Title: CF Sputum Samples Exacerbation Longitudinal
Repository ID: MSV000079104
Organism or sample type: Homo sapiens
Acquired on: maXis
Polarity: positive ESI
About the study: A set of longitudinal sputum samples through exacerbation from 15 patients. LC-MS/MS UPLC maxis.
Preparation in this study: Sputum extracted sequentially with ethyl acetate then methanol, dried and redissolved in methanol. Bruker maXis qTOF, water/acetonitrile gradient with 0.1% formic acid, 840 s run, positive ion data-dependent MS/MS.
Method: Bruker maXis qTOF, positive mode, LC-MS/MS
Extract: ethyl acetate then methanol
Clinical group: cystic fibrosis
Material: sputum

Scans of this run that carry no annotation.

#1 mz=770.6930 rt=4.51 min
120.080: 100; 121.080: 32; 127.038: 32; 156.077: 34; 159.098: 30; 229.148: 41;
236.099: 30; 248.192: 32; 252.136: 31; 314.175: 41; 357.217: 33; 369.684: 34;
378.146: 32; 459.197: 45; 473.777: 38; 478.285: 61; 493.268: 32; 502.576: 37;
517.294: 35; 581.808: 31; 600.344: 41; 608.991: 40; 609.336: 64; 609.850: 29;
610.844: 36; 612.065: 45; 615.299: 34; 626.372: 35; 644.023: 34; 649.864: 30;
688.404: 33; 689.809: 30; 696.894: 29; 744.466: 33; 748.319: 36; 767.959: 38

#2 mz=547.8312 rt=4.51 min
102.067: 28; 115.959: 27; 120.048: 30; 120.080: 50; 124.083: 26; 132.078: 28;
133.089: 57; 144.078: 35; 166.089: 100; 177.111: 27; 181.092: 27; 201.124: 29;
206.780: 28; 210.116: 48; 221.141: 47; 229.157: 99; 243.157: 28; 255.863: 30;
403.720: 32; 405.225: 28; 413.941: 33; 415.254: 28; 425.352: 36; 439.280: 27;
457.906: 29; 458.878: 28; 471.540: 27; 475.707: 26; 494.781: 26; 496.482: 28;
507.506: 35; 519.523: 52; 526.263: 26; 540.317: 28

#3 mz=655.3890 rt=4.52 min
131.076: 38; 146.088: 36; 155.099: 37; 166.088: 37; 167.088: 46; 188.100: 47;
212.101: 36; 228.146: 43; 246.092: 100; 267.077: 38; 300.164: 61; 341.219: 33;
343.210: 49; 359.180: 64; 360.181: 34; 425.754: 35; 427.246: 40; 440.284: 64;
442.267: 96; 443.281: 38; 454.255: 38; 456.272: 43; 458.259: 51; 472.261: 54;
488.796: 34; 526.391: 36; 554.302: 39; 571.331: 96; 572.341: 46; 573.347: 100;
586.296: 37; 586.961: 41; 600.275: 33; 604.339: 36; 604.750: 36; 649.833: 45

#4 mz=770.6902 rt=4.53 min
120.066: 57; 120.084: 100; 132.085: 55; 157.101: 47; 176.113: 43; 183.154: 62;
185.098: 59; 204.088: 42; 214.099: 39; 243.138: 55; 246.092: 51; 268.139: 40;
366.141: 53; 441.280: 49; 452.738: 54; 477.273: 98; 505.300: 44; 521.267: 41;
523.368: 44; 541.280: 50; 545.781: 52; 548.802: 43; 567.804: 40; 600.827: 52;
609.333: 54; 609.836: 61; 610.353: 47; 613.765: 40; 615.403: 42; 621.709: 55;
623.871: 50; 642.775: 51; 664.737: 88; 675.163: 54; 741.443: 46; 767.427: 45

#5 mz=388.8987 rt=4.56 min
121.104: 7; 128.103: 9; 158.999: 8; 165.072: 12; 166.082: 28; 167.082: 9;
181.105: 7; 197.937: 6; 201.049: 100; 202.051: 18; 203.045: 47; 223.924: 9;
244.170: 7; 245.153: 8; 250.914: 8; 252.949: 7; 269.905: 8; 285.924: 8;
290.902: 8; 298.900: 9; 309.119: 8; 310.910: 7; 319.883: 6; 325.902: 8;
326.909: 7; 327.887: 8; 329.879: 8; 330.886: 7; 334.865: 6; 336.919: 8;
340.972: 6; 350.877: 7; 352.328: 8; 359.873: 7; 369.890: 7; 388.895: 7

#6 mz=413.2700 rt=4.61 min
110.077: 33; 168.113: 35; 189.046: 31; 205.082: 34; 256.895: 32; 259.088: 30;
261.078: 31; 270.186: 33; 280.902: 38; 292.905: 28; 297.896: 40; 300.171: 30;
307.913: 31; 314.866: 28; 316.850: 69; 317.860: 62; 318.880: 50; 321.908: 35;
324.653: 39; 332.866: 31; 334.866: 30; 350.884: 45; 352.866: 31; 352.891: 53;
355.151: 31; 355.946: 42; 360.357: 35; 368.883: 33; 370.889: 43; 372.887: 100;
372.909: 30; 388.209: 35; 388.295: 29; 388.904: 35; 390.899: 30; 392.376: 33

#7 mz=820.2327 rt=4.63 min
133.090: 100; 134.087: 40; 155.094: 41; 177.110: 44; 188.103: 44; 213.788: 55;
221.141: 72; 223.124: 43; 235.821: 44; 245.191: 40; 265.168: 52; 308.189: 45;
311.211: 68; 312.818: 39; 334.149: 30; 339.170: 36; 354.229: 41; 437.255: 31;
453.789: 39; 471.238: 44; 526.327: 30; 548.322: 39; 569.328: 33; 575.804: 33;
632.338: 33; 678.733: 34; 682.427: 28; 688.258: 42; 691.781: 40; 705.236: 41;
713.712: 33; 714.808: 32; 727.656: 53; 727.844: 52; 774.818: 39; 818.420: 39

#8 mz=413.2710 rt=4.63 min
98.063: 67; 117.069: 48; 163.033: 51; 187.094: 48; 197.087: 51; 230.923: 71;
257.885: 46; 261.854: 64; 276.904: 49; 287.097: 55; 291.898: 57; 292.914: 62;
297.907: 47; 300.902: 43; 302.887: 46; 310.387: 53; 311.918: 54; 312.921: 43;
314.861: 86; 316.854: 51; 320.827: 70; 320.856: 46; 333.178: 46; 334.865: 88;
336.866: 48; 343.228: 49; 350.877: 66; 352.871: 44; 362.881: 58; 366.880: 49;
368.892: 46; 369.259: 54; 370.885: 100; 371.888: 82; 372.895: 64; 380.363: 60

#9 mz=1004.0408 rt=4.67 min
168.039: 21; 187.111: 19; 209.137: 22; 243.135: 19; 244.126: 33; 319.250: 21;
374.186: 31; 412.299: 21; 449.736: 23; 478.258: 21; 513.224: 26; 644.174: 15;
696.815: 15; 701.430: 23; 708.707: 12; 791.706: 18; 803.447: 16; 815.644: 26;
833.215: 22; 838.140: 18; 861.602: 24; 868.715: 21; 870.910: 18; 871.615: 18;
873.549: 25; 884.636: 16; 899.586: 19; 921.052: 16; 926.042: 20; 928.976: 26;
930.311: 24; 944.001: 100; 944.153: 17; 944.673: 23; 945.007: 43; 946.021: 16

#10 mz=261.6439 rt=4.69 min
98.959: 17; 106.051: 17; 106.969: 23; 134.945: 27; 142.990: 22; 162.015: 18;
162.924: 16; 172.926: 16; 172.971: 15; 180.030: 14; 182.987: 16; 184.939: 13;
184.982: 21; 191.942: 22; 194.908: 16; 197.020: 17; 198.958: 18; 199.933: 23;
200.929: 27; 214.927: 14; 218.940: 31; 224.943: 21; 226.915: 15; 230.935: 14;
232.926: 15; 235.955: 19; 236.951: 100; 237.082: 14; 237.948: 29; 238.933: 22;
240.922: 14; 252.958: 14; 253.953: 13; 254.956: 24; 258.957: 16; 259.181: 14

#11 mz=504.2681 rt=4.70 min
120.083: 42; 126.122: 57; 133.084: 47; 163.033: 41; 166.086: 41; 231.050: 40;
241.181: 49; 243.126: 46; 277.109: 41; 290.893: 46; 304.886: 48; 315.167: 42;
321.951: 58; 326.164: 54; 329.928: 46; 337.873: 50; 343.324: 50; 353.147: 46;
354.412: 49; 356.867: 46; 362.813: 45; 372.094: 48; 386.884: 41; 388.903: 42;
416.853: 60; 428.020: 42; 441.147: 41; 441.214: 44; 445.127: 46; 447.006: 45;
449.833: 53; 453.212: 44; 477.227: 41; 485.546: 46; 502.464: 67; 504.273: 100

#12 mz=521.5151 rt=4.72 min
102.071: 50; 120.083: 46; 124.081: 63; 134.089: 43; 144.079: 43; 178.115: 47;
188.103: 56; 199.118: 44; 247.127: 53; 247.152: 48; 279.819: 44; 342.911: 49;
386.677: 42; 397.740: 40; 400.900: 42; 412.315: 59; 412.816: 41; 414.476: 42;
414.986: 57; 420.339: 43; 424.476: 55; 442.501: 100; 451.499: 76; 455.015: 45;
457.259: 45; 480.843: 53; 480.987: 42; 482.870: 40; 485.910: 50; 489.506: 61;
490.500: 43; 498.306: 41; 498.760: 42; 498.993: 59; 503.866: 43; 507.505: 79

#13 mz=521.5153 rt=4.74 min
95.010: 47; 102.070: 45; 159.050: 43; 159.095: 44; 166.086: 53; 232.125: 50;
248.879: 54; 265.171: 51; 282.760: 45; 339.866: 49; 350.840: 49; 372.198: 46;
382.197: 39; 386.469: 46; 387.875: 54; 390.819: 46; 394.164: 54; 400.340: 46;
404.336: 53; 405.914: 41; 407.867: 54; 424.478: 100; 432.222: 46; 434.488: 47;
449.504: 48; 451.500: 43; 453.000: 56; 461.867: 39; 469.257: 44; 477.828: 41;
478.890: 46; 480.497: 41; 498.501: 53; 500.507: 56; 507.527: 62; 508.012: 45

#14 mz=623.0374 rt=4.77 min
105.055: 39; 115.079: 46; 117.095: 47; 159.113: 41; 166.089: 100; 177.121: 41;
182.071: 54; 210.114: 45; 219.076: 44; 228.919: 69; 232.068: 47; 246.930: 36;
254.153: 45; 280.895: 38; 285.168: 41; 290.940: 38; 324.144: 57; 334.247: 36;
356.957: 36; 359.171: 50; 361.378: 42; 376.882: 39; 384.208: 39; 393.177: 37;
404.212: 45; 449.838: 55; 457.123: 46; 477.267: 37; 478.994: 36; 479.792: 36;
481.803: 38; 484.783: 38; 486.454: 42; 522.317: 44; 540.017: 99; 623.039: 86

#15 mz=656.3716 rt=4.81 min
162.046: 46; 222.111: 42; 227.178: 70; 229.127: 72; 244.104: 43; 258.153: 57;
265.168: 51; 313.195: 45; 315.891: 44; 343.240: 64; 371.237: 100; 375.195: 52;
381.186: 59; 403.200: 56; 414.273: 51; 426.839: 61; 433.244: 48; 435.742: 76;
452.281: 59; 462.299: 46; 498.800: 59; 503.915: 50; 513.878: 45; 515.295: 58;
516.136: 51; 520.264: 61; 527.862: 50; 532.918: 55; 565.317: 47; 573.748: 67;
585.202: 44; 589.838: 50; 599.798: 44; 600.817: 50; 621.733: 44; 622.875: 51

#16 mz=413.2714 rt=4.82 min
200.169: 33; 201.117: 31; 242.075: 30; 254.898: 34; 258.886: 38; 274.900: 55;
277.875: 31; 280.062: 35; 284.996: 36; 291.881: 30; 299.947: 36; 310.920: 31;
312.924: 68; 316.854: 49; 316.886: 42; 321.212: 38; 332.872: 35; 333.007: 43;
334.867: 60; 334.917: 39; 335.868: 34; 336.874: 55; 337.329: 39; 337.870: 48;
338.847: 31; 347.856: 30; 348.878: 31; 351.880: 44; 352.870: 57; 353.817: 33;
356.886: 33; 360.304: 31; 370.878: 100; 380.953: 31; 388.897: 42; 390.895: 40

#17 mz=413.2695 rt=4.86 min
174.987: 42; 249.114: 31; 270.932: 44; 274.902: 46; 294.143: 33; 295.859: 35;
309.343: 38; 310.918: 43; 314.864: 66; 315.856: 37; 316.854: 31; 317.851: 59;
318.877: 65; 323.374: 38; 327.921: 34; 329.902: 40; 329.928: 32; 330.839: 38;
332.868: 69; 334.865: 94; 346.881: 31; 346.918: 37; 350.883: 62; 351.884: 41;
352.876: 38; 353.889: 46; 356.856: 35; 367.876: 38; 368.861: 36; 368.888: 63;
370.884: 100; 372.895: 42; 386.877: 36; 390.899: 34; 393.201: 37; 396.860: 39

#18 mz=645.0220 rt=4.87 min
120.079: 52; 137.076: 53; 166.086: 68; 168.108: 96; 232.131: 89; 235.115: 54;
269.143: 85; 323.839: 83; 332.946: 58; 389.901: 79; 433.174: 53; 450.869: 59;
465.020: 52; 478.938: 60; 486.809: 53; 489.320: 98; 490.910: 80; 510.765: 70;
519.800: 51; 525.319: 65; 527.328: 69; 530.330: 77; 533.276: 65; 546.906: 64;
548.271: 73; 554.304: 69; 560.788: 68; 563.799: 100; 572.952: 77; 579.712: 67;
593.328: 88; 598.103: 68; 604.325: 70; 610.756: 53; 620.186: 57; 645.015: 91

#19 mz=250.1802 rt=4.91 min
107.084: 50; 127.903: 18; 132.903: 37; 134.939: 38; 136.948: 64; 149.911: 38;
156.926: 70; 158.925: 54; 165.932: 67; 168.925: 45; 171.928: 31; 172.968: 64;
173.937: 76; 178.950: 28; 182.939: 35; 183.942: 60; 184.950: 59; 185.923: 79;
186.942: 23; 188.972: 41; 193.940: 55; 194.908: 32; 198.921: 56; 200.959: 77;
202.941: 51; 203.889: 38; 209.953: 73; 212.923: 62; 216.937: 43; 218.943: 47;
219.916: 36; 220.909: 40; 232.936: 52; 233.951: 72; 234.950: 100; 245.113: 30

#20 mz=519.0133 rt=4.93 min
107.970: 21; 135.006: 20; 235.061: 24; 310.236: 23; 336.894: 23; 387.911: 22;
391.395: 24; 395.481: 33; 396.871: 30; 399.934: 28; 403.716: 29; 404.484: 28;
414.115: 25; 420.441: 21; 421.838: 24; 424.478: 19; 425.188: 21; 430.742: 21;
433.999: 28; 438.171: 23; 438.842: 24; 442.493: 25; 446.841: 23; 451.490: 51;
451.988: 24; 459.714: 20; 467.926: 23; 470.858: 25; 480.488: 28; 481.493: 22;
496.367: 20; 498.496: 100; 498.992: 30; 507.494: 51; 507.504: 22; 517.294: 28

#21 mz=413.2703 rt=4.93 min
112.091: 36; 137.079: 29; 142.016: 31; 152.960: 36; 186.934: 29; 224.896: 41;
250.042: 42; 256.887: 29; 276.902: 32; 282.847: 31; 290.913: 39; 292.906: 36;
297.062: 32; 297.903: 34; 302.884: 29; 306.901: 31; 308.927: 29; 316.851: 79;
330.926: 30; 332.869: 60; 334.858: 46; 336.857: 34; 337.965: 37; 338.915: 33;
339.885: 30; 340.902: 35; 342.414: 36; 345.189: 30; 350.874: 34; 352.877: 63;
368.889: 91; 369.887: 39; 370.887: 100; 371.876: 30; 386.892: 32; 388.899: 39

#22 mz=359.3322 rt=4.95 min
110.104: 18; 170.070: 18; 186.931: 16; 192.913: 16; 198.949: 18; 212.916: 19;
224.896: 18; 234.856: 19; 235.888: 24; 237.076: 21; 240.235: 100; 241.238: 20;
244.879: 22; 258.941: 18; 262.917: 20; 269.914: 23; 271.939: 30; 272.895: 19;
274.890: 21; 275.862: 24; 279.912: 19; 284.875: 21; 290.897: 21; 291.192: 17;
291.895: 21; 297.917: 17; 299.899: 21; 300.891: 23; 300.927: 19; 319.901: 19;
320.867: 19; 320.901: 20; 320.927: 20; 327.899: 16; 328.887: 18; 339.382: 21

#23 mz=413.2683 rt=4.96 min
185.099: 29; 211.142: 27; 214.924: 26; 223.909: 25; 238.869: 25; 256.879: 23;
258.889: 30; 261.136: 27; 262.875: 29; 267.074: 31; 269.045: 25; 269.182: 36;
272.060: 26; 294.902: 28; 296.901: 23; 297.144: 25; 297.886: 29; 302.905: 28;
310.921: 29; 312.913: 24; 323.925: 27; 332.879: 25; 333.863: 25; 338.932: 23;
350.885: 22; 352.878: 47; 354.911: 25; 359.877: 30; 368.888: 24; 369.890: 35;
370.884: 100; 371.887: 24; 373.888: 26; 382.867: 24; 386.887: 47; 390.140: 27

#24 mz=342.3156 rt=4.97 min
86.907: 17; 105.039: 15; 183.181: 13; 184.025: 14; 184.187: 15; 186.931: 13;
188.923: 14; 192.943: 20; 194.880: 14; 197.926: 15; 202.850: 19; 208.186: 14;
212.922: 14; 226.914: 17; 228.931: 19; 230.931: 15; 234.930: 17; 240.234: 100;
241.237: 47; 246.877: 18; 252.885: 17; 252.907: 20; 255.888: 17; 258.899: 14;
270.958: 15; 271.932: 17; 276.924: 13; 279.979: 14; 288.890: 15; 299.899: 17;
301.915: 14; 313.216: 14; 328.909: 13; 330.390: 16; 330.897: 15; 331.234: 15

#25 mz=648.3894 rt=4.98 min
102.058: 45; 144.072: 54; 177.111: 49; 178.094: 35; 229.157: 100; 230.156: 54;
231.156: 35; 251.160: 35; 315.177: 74; 357.173: 43; 358.184: 40; 393.197: 42;
406.231: 45; 423.245: 35; 426.317: 32; 428.844: 36; 447.835: 34; 468.774: 35;
470.265: 40; 475.516: 52; 486.284: 36; 489.417: 55; 495.786: 32; 506.891: 43;
506.980: 32; 511.746: 37; 520.831: 48; 526.286: 38; 545.237: 54; 568.815: 37;
583.831: 43; 585.313: 46; 590.341: 51; 595.740: 32; 602.819: 46; 645.038: 34

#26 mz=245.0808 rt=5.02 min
107.966: 30; 118.980: 34; 120.018: 26; 120.079: 31; 129.103: 46; 132.930: 72;
134.041: 46; 142.037: 32; 143.002: 45; 146.912: 38; 152.958: 53; 154.985: 31;
155.923: 17; 164.145: 15; 177.921: 24; 178.908: 33; 179.990: 34; 182.909: 42;
184.928: 39; 185.907: 38; 189.917: 31; 192.924: 49; 193.062: 28; 200.003: 27;
200.928: 25; 208.933: 33; 215.059: 32; 221.927: 100; 223.921: 41; 226.092: 22;
236.926: 26; 239.946: 53

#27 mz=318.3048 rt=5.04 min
114.092: 23; 118.085: 16; 120.099: 21; 130.087: 16; 132.102: 81; 132.128: 18;
133.106: 35; 134.943: 18; 150.114: 100; 151.112: 18; 152.115: 16; 152.951: 20;
171.117: 16; 194.908: 19; 205.016: 19; 212.920: 27; 216.974: 19; 230.956: 16;
239.940: 36; 242.249: 31; 242.890: 19; 250.940: 20; 256.263: 20; 256.905: 16;
258.927: 22; 260.893: 18; 267.924: 16; 269.916: 16; 271.913: 25; 274.279: 65;
275.286: 30; 278.902: 34; 289.902: 17; 298.910: 17; 300.920: 18; 318.306: 50

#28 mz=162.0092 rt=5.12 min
97.960: 44; 106.964: 90; 107.078: 36; 115.969: 45; 116.931: 51; 117.936: 40;
120.942: 42; 124.975: 77; 132.055: 28; 133.981: 50; 134.097: 70; 134.949: 45;
135.103: 23; 138.956: 37; 142.990: 100; 146.087: 28; 147.112: 31; 152.953: 30

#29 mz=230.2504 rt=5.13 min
110.071: 50; 114.919: 33; 132.928: 48; 140.920: 43; 150.919: 33; 153.931: 36;
158.925: 36; 160.930: 37; 168.930: 23; 170.966: 61; 171.034: 19; 173.899: 16;
173.935: 37; 176.988: 25; 179.918: 48; 182.942: 100; 194.919: 33; 199.933: 48;
200.947: 80; 208.071: 54; 208.916: 37; 209.860: 5; 212.920: 33

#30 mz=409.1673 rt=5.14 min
110.071: 34; 180.083: 36; 197.076: 34; 210.951: 36; 216.933: 26; 232.936: 39;
270.929: 29; 274.889: 40; 281.900: 28; 288.897: 32; 289.107: 58; 290.900: 34;
292.913: 48; 293.909: 33; 298.831: 25; 308.934: 26; 311.907: 34; 314.852: 60;
322.348: 28; 327.175: 30; 327.888: 28; 332.866: 64; 334.866: 49; 338.379: 39;
338.896: 40; 341.239: 32; 344.867: 32; 350.882: 26; 351.847: 31; 352.872: 58;
356.886: 32; 363.124: 27; 368.890: 26; 370.886: 100; 389.307: 26; 397.367: 33

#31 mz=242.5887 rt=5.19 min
93.069: 67; 98.976: 54; 101.951: 59; 110.975: 63; 121.067: 65; 124.996: 62;
134.085: 59; 143.998: 100; 147.122: 71; 151.034: 62; 153.956: 67; 155.003: 54;
157.925: 72; 162.051: 62; 168.062: 90; 175.029: 66; 176.980: 77; 180.950: 57;
181.985: 55; 188.021: 64; 191.941: 73; 194.916: 66; 195.036: 77; 198.136: 66;
198.960: 66; 199.998: 100; 200.990: 54; 204.953: 67; 220.004: 60; 221.045: 62;
221.930: 80; 222.931: 58; 226.933: 77; 230.926: 58; 231.937: 78; 234.929: 64

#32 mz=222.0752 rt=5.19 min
96.937: 29; 101.954: 25; 123.085: 32; 125.981: 24; 133.073: 26; 134.945: 40;
135.944: 24; 140.956: 27; 141.960: 22; 146.074: 37; 147.963: 42; 152.954: 100;
153.907: 23; 153.959: 25; 156.115: 24; 158.925: 27; 158.972: 35; 159.970: 24;
161.097: 89; 162.939: 43; 167.044: 26; 168.965: 49; 169.951: 29; 176.983: 49;
178.939: 30; 180.920: 32; 180.949: 39; 181.958: 33; 182.899: 24; 191.087: 30;
192.949: 27; 194.095: 34; 194.908: 24; 194.991: 39; 196.916: 22; 199.999: 23

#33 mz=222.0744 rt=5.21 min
101.951: 28; 121.102: 28; 122.948: 29; 125.937: 34; 129.923: 24; 130.976: 27;
133.926: 28; 134.944: 34; 135.029: 32; 135.944: 33; 137.968: 25; 140.961: 67;
140.983: 24; 143.948: 42; 149.023: 25; 152.955: 31; 154.955: 41; 155.921: 44;
158.972: 97; 159.970: 25; 161.090: 37; 162.053: 24; 162.936: 24; 162.972: 24;
163.937: 31; 170.960: 52; 174.945: 37; 176.984: 100; 177.996: 34; 184.953: 37;
188.975: 27; 191.941: 32; 192.946: 39; 198.967: 36; 200.947: 25; 219.922: 26

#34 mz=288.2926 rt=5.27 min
88.075: 22; 89.082: 19; 97.994: 18; 106.086: 100; 116.931: 22; 118.001: 18;
131.046: 18; 133.100: 20; 134.032: 22; 134.943: 18; 160.923: 18; 165.062: 17;
166.933: 22; 168.927: 20; 176.906: 24; 182.896: 25; 183.899: 22; 195.111: 17;
196.944: 20; 198.960: 19; 212.922: 23; 215.865: 18; 216.939: 22; 224.929: 18;
225.126: 19; 226.002: 18; 226.930: 18; 233.048: 19; 234.946: 43; 241.042: 18;
242.921: 18; 242.989: 22; 246.908: 17; 252.953: 19; 281.940: 17; 288.290: 27

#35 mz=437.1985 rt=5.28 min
156.991: 21; 247.049: 24; 247.114: 21; 254.893: 25; 260.911: 27; 266.983: 19;
276.848: 22; 278.938: 27; 279.207: 20; 280.892: 24; 300.909: 27; 302.884: 19;
312.836: 16; 312.917: 24; 315.365: 27; 319.200: 27; 327.903: 29; 334.990: 24;
340.839: 19; 344.886: 18; 348.870: 26; 352.878: 22; 354.862: 18; 356.871: 20;
357.002: 30; 358.372: 25; 360.255: 22; 372.851: 20; 374.891: 25; 377.868: 17;
380.316: 17; 398.260: 18; 414.832: 17; 419.018: 22; 428.860: 20; 437.201: 100

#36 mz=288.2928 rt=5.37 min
102.093: 25; 106.087: 37; 107.095: 12; 135.047: 16; 138.935: 14; 151.010: 18;
157.923: 12; 160.925: 12; 171.039: 14; 173.026: 21; 180.902: 17; 182.931: 16;
184.890: 17; 192.902: 14; 194.925: 15; 202.933: 16; 204.948: 14; 206.901: 15;
211.883: 14; 221.927: 17; 224.917: 16; 226.921: 17; 229.924: 17; 230.911: 11;
231.934: 13; 236.959: 13; 240.915: 16; 248.932: 17; 255.067: 15; 266.947: 12;
270.284: 75; 271.288: 21; 272.882: 18; 276.169: 12; 280.062: 14; 288.293: 100

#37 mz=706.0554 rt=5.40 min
177.113: 28; 184.078: 85; 186.088: 31; 201.128: 28; 212.150: 45; 229.163: 64;
268.174: 34; 276.146: 37; 282.154: 28; 293.212: 33; 300.175: 37; 375.997: 39;
386.211: 32; 438.188: 31; 503.339: 34; 504.184: 31; 531.508: 44; 543.315: 47;
557.828: 44; 562.817: 34; 572.895: 52; 592.776: 44; 594.090: 50; 596.819: 62;
606.729: 44; 616.302: 39; 618.265: 31; 624.754: 33; 625.720: 32; 626.531: 33;
639.545: 36; 644.027: 100; 647.745: 41; 651.270: 42; 654.708: 41; 668.648: 39

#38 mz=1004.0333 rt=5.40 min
94.890: 7; 164.071: 33; 168.088: 30; 369.137: 24; 452.217: 25; 486.261: 23;
554.369: 18; 636.348: 10; 693.882: 10; 696.805: 9; 847.680: 18; 858.754: 17;
863.110: 20; 870.176: 25; 872.884: 28; 908.712: 13; 934.911: 22; 943.998: 100;
944.989: 38; 945.031: 24; 945.089: 22; 946.007: 16; 950.285: 21; 967.998: 11;
1000.068: 22

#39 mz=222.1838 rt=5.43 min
97.996: 32; 101.952: 62; 116.931: 29; 120.946: 34; 125.988: 32; 128.993: 27;
134.944: 53; 135.942: 27; 136.941: 33; 139.868: 28; 140.961: 30; 141.962: 50;
143.953: 36; 145.953: 33; 152.955: 57; 153.954: 25; 155.982: 31; 157.011: 32;
158.970: 53; 165.095: 29; 169.906: 42; 170.959: 49; 172.968: 28; 174.990: 29;
176.984: 100; 179.119: 38; 180.946: 46; 181.901: 28; 183.014: 28; 185.907: 39;
187.972: 42; 191.936: 33; 194.995: 32; 199.997: 29; 209.950: 30; 212.925: 27

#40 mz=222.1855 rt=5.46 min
97.992: 37; 100.929: 8; 101.953: 28; 116.936: 40; 117.935: 43; 119.017: 29;
122.949: 57; 134.944: 61; 136.946: 29; 137.006: 9; 140.959: 100; 150.953: 31;
152.950: 47; 153.961: 37; 156.979: 24; 158.973: 100; 160.956: 48; 161.150: 19;
162.940: 27; 166.995: 25; 170.961: 29; 176.987: 55; 178.979: 33; 180.947: 27;
181.062: 29; 187.135: 30; 188.975: 34; 198.960: 31; 201.939: 47; 206.947: 25
